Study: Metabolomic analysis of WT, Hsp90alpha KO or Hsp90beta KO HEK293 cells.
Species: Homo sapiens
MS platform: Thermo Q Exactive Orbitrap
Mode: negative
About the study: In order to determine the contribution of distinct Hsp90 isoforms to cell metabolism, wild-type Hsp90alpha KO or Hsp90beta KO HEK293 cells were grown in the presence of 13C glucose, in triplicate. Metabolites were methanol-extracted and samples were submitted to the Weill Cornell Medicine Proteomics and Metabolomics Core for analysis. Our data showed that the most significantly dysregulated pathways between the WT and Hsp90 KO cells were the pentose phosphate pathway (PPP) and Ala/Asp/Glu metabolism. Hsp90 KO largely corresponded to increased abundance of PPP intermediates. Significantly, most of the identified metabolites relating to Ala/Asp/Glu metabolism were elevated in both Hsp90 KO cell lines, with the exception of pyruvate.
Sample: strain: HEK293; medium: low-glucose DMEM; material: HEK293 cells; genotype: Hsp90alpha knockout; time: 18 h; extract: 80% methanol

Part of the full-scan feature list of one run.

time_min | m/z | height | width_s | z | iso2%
13.14 | 510.966 | 5.1e4 | 17 | - | -
13.16 | 201.026 | 2.5e5 | 23 | - | -
13.16 | 294.485 | 2.4e5 | 15 | - | -
13.16 | 588.983 | 2.3e5 | 16 | 1 | -
13.16 | 252.993 | 2.1e5 | 15 | - | -
13.16 | 294.991 | 1.6e5 | 12 | 2 | -
13.16 | 152.986 | 1.4e5 | 11 | - | -
13.16 | 505.958 | 1.4e5 | 16 | - | -
13.16 | 140.046 | 1.3e5 | 8 | - | -
13.16 | 367.067 | 1.0e5 | 11 | - | -
13.16 | 536.069 | 1.0e5 | 12 | - | -
13.16 | 606.978 | 8.0e4 | 21 | - | -
13.16 | 511.045 | 6.5e4 | 10 | - | -
13.16 | 178.015 | 4.9e4 | 22 | - | -
13.16 | 307.151 | 4.9e4 | 15 | - | -
13.16 | 540.054 | 4.5e4 | 10 | - | -
13.16 | 528.975 | 3.4e4 | 6 | - | -
13.18 | 254.999 | 4.3e5 | 15 | - | -
13.18 | 516.973 | 2.9e5 | 13 | 2 | -
13.18 | 608.985 | 2.7e5 | 26 | - | -
13.18 | 281.464 | 2.2e5 | 16 | 2 | -
13.18 | 303.983 | 2.0e5 | 12 | - | -
13.18 | 560.168 | 1.7e5 | 12 | - | -
13.18 | 314.972 | 9.9e4 | 13 | - | -
13.18 | 254.959 | 9.6e4 | 21 | - | -
13.18 | 202.987 | 9.4e4 | 20 | - | -
13.18 | 212.981 | 9.2e4 | 15 | - | -
13.18 | 264.039 | 9.1e4 | 11 | - | -
13.18 | 320.453 | 8.7e4 | 13 | - | -
13.18 | 99.045 | 6.8e4 | 274 | - | -
13.18 | 220.996 | 5.0e4 | 20 | - | -
13.18 | 772.051 | 4.7e4 | 11 | - | -
13.18 | 132.975 | 4.7e4 | 10 | - | -
13.18 | 101.321 | 4.4e4 | 6 | - | -
13.18 | 182.285 | 4.3e4 | 6 | - | -
13.20 | 429.032 | 3.8e5 | 15 | - | -
13.20 | 135.045 | 2.5e5 | 362 | - | -
13.20 | 99.009 | 2.3e5 | 280 | - | -
13.20 | 592.999 | 2.2e5 | 18 | 1 | 23
13.20 | 264.981 | 2.1e5 | 13 | - | -
13.20 | 519.482 | 1.6e5 | 11 | 2 | -
13.20 | 266.982 | 1.2e5 | 13 | - | -
13.20 | 301.976 | 1.1e5 | 12 | 2 | -
13.20 | 192.959 | 1.1e5 | 13 | - | -
13.20 | 286.478 | 9.4e4 | 12 | - | -
13.20 | 535.038 | 8.9e4 | 16 | - | -
13.20 | 527.470 | 8.7e4 | 10 | - | -
13.20 | 283.972 | 7.7e4 | 8 | - | -
13.20 | 565.964 | 7.4e4 | 12 | - | -
13.20 | 127.051 | 7.4e4 | 292 | - | -
13.20 | 157.062 | 6.2e4 | 31 | - | -
13.20 | 139.040 | 6.1e4 | 12 | - | -
13.20 | 199.134 | 4.6e4 | 267 | - | -
13.20 | 141.092 | 4.4e4 | 189 | - | -
13.20 | 576.461 | 4.0e4 | 7 | - | -
13.20 | 239.060 | 3.7e4 | 12 | - | -
13.22 | 264.474 | 2.7e5 | 17 | - | -
13.22 | 527.971 | 2.6e5 | 30 | - | -
13.22 | 430.036 | 2.3e5 | 16 | - | -
13.22 | 265.482 | 1.3e5 | 13 | - | -
13.22 | 302.980 | 7.4e4 | 8 | - | -
13.22 | 520.483 | 7.3e4 | 8 | - | -
13.22 | 157.025 | 6.5e4 | 89 | - | -
13.22 | 349.054 | 6.4e4 | 24 | - | -
13.22 | 84.991 | 6.0e4 | 264 | - | -
13.22 | 182.046 | 5.6e4 | 32 | - | -
13.22 | 568.472 | 4.9e4 | 16 | - | -
13.22 | 178.051 | 4.9e4 | 85 | - | -
13.24 | 126.500 | 1.3e5 | 18 | - | -
13.24 | 604.971 | 1.2e5 | 26 | - | -
13.24 | 253.996 | 1.2e5 | 16 | - | -
13.24 | 96.009 | 1.1e5 | 302 | - | -
13.24 | 524.962 | 1.0e5 | 16 | - | -
13.24 | 282.462 | 9.8e4 | 16 | - | -
13.24 | 335.077 | 8.9e4 | 17 | - | -
13.24 | 255.501 | 7.1e4 | 18 | - | -
13.24 | 167.046 | 6.9e4 | 289 | - | -
13.24 | 155.035 | 5.6e4 | 142 | - | -
13.24 | 167.035 | 5.5e4 | 105 | - | -
13.24 | 91.031 | 5.2e4 | 7 | - | -
13.24 | 152.996 | 5.0e4 | 12 | - | -
13.24 | 115.860 | 4.1e4 | 12 | - | -
13.24 | 304.485 | 3.7e4 | 6 | - | -
13.26 | 122.025 | 2.3e5 | 150 | - | -
13.26 | 130.061 | 1.1e5 | 18 | - | -
13.26 | 579.096 | 5.1e4 | 11 | - | -
13.26 | 140.010 | 4.7e4 | 7 | - | -
13.26 | 127.125 | 4.6e4 | 11 | - | -
13.26 | 239.068 | 4.0e4 | 109 | - | -
13.28 | 174.992 | 8.8e4 | 22 | - | -
13.28 | 532.987 | 7.8e4 | 24 | - | -
13.28 | 254.497 | 6.7e4 | 13 | - | -
13.28 | 306.753 | 4.9e4 | 15 | - | -
13.28 | 183.103 | 4.2e4 | 9 | - | -
13.30 | 155.002 | 3.6e5 | 12 | - | -
13.30 | 165.019 | 6.0e4 | 52 | - | -
13.30 | 172.098 | 5.5e4 | 256 | - | -
13.30 | 162.056 | 5.0e4 | 264 | - | -
13.30 | 167.010 | 3.7e4 | 81 | - | -
13.30 | 448.835 | 3.4e4 | 11 | - | -
13.30 | 85.004 | 3.3e4 | 32 | - | -
13.32 | 310.985 | 4.8e4 | 30 | - | -
13.32 | 172.143 | 3.3e4 | 9 | - | -
13.34 | 313.995 | 1.1e5 | 24 | - | -
13.34 | 158.090 | 3.5e4 | 5 | - | -
13.34 | 264.160 | 3.3e4 | 10 | - | -
13.36 | 625.954 | 2.9e5 | 37 | - | -
13.36 | 910.011 | 7.0e4 | 15 | - | -
13.36 | 112.529 | 5.1e4 | 11 | - | -
13.36 | 227.087 | 4.6e4 | 17 | - | -
13.36 | 234.158 | 4.3e4 | 177 | - | -
13.36 | 95.976 | 4.2e4 | 45 | - | -
13.36 | 113.266 | 4.2e4 | 10 | - | -
13.38 | 915.028 | 8.4e4 | 11 | - | -
13.38 | 630.971 | 6.6e4 | 31 | - | -
13.38 | 507.937 | 4.0e4 | 9 | - | -
13.40 | 488.112 | 8.7e4 | 17 | - | -
13.40 | 504.986 | 8.6e4 | 16 | - | -
13.40 | 119.031 | 5.0e4 | 17 | - | -
13.42 | 742.078 | 2.4e5 | 17 | - | -
13.42 | 503.982 | 1.6e5 | 12 | - | -
13.42 | 275.089 | 1.4e5 | 19 | - | -
13.42 | 747.095 | 6.3e4 | 16 | - | -
13.42 | 840.063 | 5.7e4 | 14 | - | -
13.42 | 812.028 | 4.6e4 | 10 | - | -
13.42 | 163.025 | 4.4e4 | 22 | - | -
13.44 | 141.019 | 1.2e5 | 37 | - | -
13.44 | 598.951 | 7.7e4 | 16 | - | -
13.44 | 141.056 | 7.7e4 | 298 | - | -
13.44 | 522.954 | 6.7e4 | 16 | - | -
13.44 | 340.062 | 4.8e4 | 21 | - | -
13.44 | 101.376 | 3.3e4 | 7 | - | -
13.47 | 424.977 | 5.8e4 | 14 | - | -
13.47 | 429.994 | 4.7e4 | 15 | - | -
13.49 | 178.884 | 4.7e4 | 30 | - | -
13.49 | 169.051 | 4.4e4 | 255 | - | -
13.51 | 357.000 | 1.1e5 | 33 | - | -
13.51 | 107.054 | 6.9e4 | 291 | - | -
13.51 | 620.936 | 6.7e4 | 11 | - | -
13.51 | 743.081 | 5.6e4 | 17 | - | -
13.51 | 321.055 | 5.4e4 | 17 | - | -
13.51 | 240.081 | 4.1e4 | 24 | - | -
13.53 | 390.901 | 6.8e4 | 21 | - | -
13.53 | 193.953 | 5.8e4 | 31 | - | -
13.53 | 178.046 | 5.6e4 | 8 | - | -
13.53 | 144.111 | 5.1e4 | 143 | - | -
13.53 | 196.951 | 4.9e4 | 31 | - | -
13.53 | 272.020 | 4.6e4 | 10 | - | -
13.53 | 194.937 | 3.9e4 | 19 | - | -
13.53 | 308.058 | 3.3e4 | 9 | - | -
13.55 | 273.013 | 4.4e5 | 11 | - | -
13.55 | 370.990 | 1.2e5 | 11 | - | -
13.55 | 197.895 | 7.6e4 | 29 | - | -
13.55 | 162.982 | 4.4e4 | 116 | - | -
13.55 | 280.036 | 4.3e4 | 17 | - | -
13.57 | 292.868 | 8.1e4 | 16 | - | -
13.57 | 434.864 | 4.7e4 | 11 | - | -
13.57 | 485.099 | 4.6e4 | 30 | - | -
13.57 | 118.023 | 3.9e4 | 89 | - | -
13.57 | 181.062 | 3.5e4 | 54 | - | -
13.57 | 149.061 | 3.3e4 | 10 | - | -
13.59 | 254.913 | 5.6e4 | 57 | - | -
13.59 | 261.073 | 5.4e4 | 15 | - | -
13.59 | 436.043 | 5.2e4 | 22 | - | -
13.59 | 211.061 | 3.8e4 | 72 | - | -
13.59 | 244.985 | 3.7e4 | 50 | - | -
13.59 | 169.098 | 3.6e4 | 22 | - | -
13.61 | 130.061 | 8.2e4 | 14 | - | -
13.61 | 119.039 | 3.9e4 | 9 | - | -
13.63 | 275.010 | 4.0e5 | 19 | - | -
13.63 | 339.070 | 1.0e5 | 24 | 1 | -
13.63 | 905.096 | 4.2e4 | 21 | - | -
13.63 | 140.024 | 3.8e4 | 10 | - | -
13.63 | 128.072 | 3.8e4 | 91 | - | -
13.65 | 272.000 | 1.5e5 | 16 | - | -
13.65 | 372.987 | 1.2e5 | 17 | - | -
13.65 | 133.041 | 4.1e4 | 59 | - | -
13.65 | 364.039 | 4.1e4 | 19 | - | -
13.67 | 308.978 | 1.1e5 | 30 | - | -
13.67 | 406.024 | 8.2e4 | 15 | - | -
13.67 | 387.972 | 5.8e4 | 18 | - | -
13.67 | 91.031 | 4.9e4 | 17 | - | -
13.67 | 188.057 | 4.3e4 | 78 | - | -
13.67 | 305.045 | 4.2e4 | 23 | - | -
13.69 | 807.113 | 1.4e5 | 21 | 1 | -
13.69 | 405.021 | 1.3e5 | 18 | - | -
13.69 | 499.988 | 1.1e5 | 16 | - | -
13.69 | 130.061 | 7.6e4 | 6 | - | -
13.69 | 505.005 | 4.3e4 | 16 | - | -
13.72 | 289.995 | 3.7e5 | 16 | - | -
13.72 | 104.757 | 5.6e4 | 11 | - | -
13.72 | 291.050 | 5.2e4 | 22 | - | -
13.72 | 76.269 | 3.8e4 | 11 | - | -
13.72 | 192.023 | 3.8e4 | 12 | - | -
13.74 | 306.574 | 7.1e4 | 20 | - | -
13.74 | 147.049 | 4.5e4 | 58 | - | -
13.76 | 158.082 | 2.3e5 | 55 | 1 | -
13.76 | 731.114 | 2.2e5 | 23 | 1 | 17
13.76 | 829.096 | 1.0e5 | 24 | - | -
13.76 | 305.051 | 6.4e4 | 15 | - | -
